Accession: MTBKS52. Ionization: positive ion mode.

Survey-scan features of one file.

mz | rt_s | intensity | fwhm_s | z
304.878 | 406 | 2.0e0 | 4 | -
110.020 | 407 | 2.4e1 | 23 | -
114.971 | 408 | 1.2e1 | 6 | -
158.009 | 409 | 2.2e1 | 6 | -
199.992 | 410 | 9.5e0 | 2 | -
256.902 | 410 | 2.0e0 | 3 | -
131.972 | 410 | 3.0e0 | 5 | -
109.025 | 410 | 2.0e0 | 4 | -
115.965 | 411 | 1.7e1 | 7 | -
112.964 | 411 | 1.6e1 | 11 | -
102.095 | 411 | 1.0e1 | 4 | -
184.993 | 411 | 9.4e0 | 4 | -
118.952 | 411 | 2.0e0 | 3 | -
126.966 | 412 | 4.1e0 | 6 | -
236.952 | 413 | 9.1e0 | 6 | -
110.523 | 413 | 4.1e0 | 8 | -
159.970 | 414 | 1.7e1 | 13 | -
259.896 | 414 | 3.0e0 | 2 | -
840.243 | 414 | 2.0e0 | 9 | -
415.141 | 414 | 3.0e0 | 6 | -
145.930 | 415 | 1.3e1 | 7 | -
144.995 | 415 | 6.1e0 | 3 | -
127.967 | 415 | 3.0e0 | 5 | -
111.986 | 416 | 2.9e1 | 3 | -
243.883 | 416 | 5.1e0 | 3 | -
113.019 | 417 | 5.1e0 | 7 | -
169.977 | 417 | 1.1e1 | 4 | -
303.889 | 418 | 6.1e0 | 5 | -
599.308 | 418 | 9.1e0 | 4 | -
184.990 | 418 | 8.1e0 | 5 | -
112.962 | 419 | 1.7e1 | 9 | -
149.025 | 419 | 3.0e0 | 5 | -
258.890 | 419 | 1.2e1 | 4 | -
112.521 | 419 | 7.8e0 | 5 | -
130.007 | 420 | 7.1e0 | 4 | -
169.985 | 420 | 1.5e1 | 3 | -
130.012 | 420 | 9.1e0 | 8 | -
165.990 | 420 | 6.1e0 | 6 | -
137.988 | 421 | 6.1e0 | 5 | -
145.934 | 421 | 1.9e1 | 6 | -
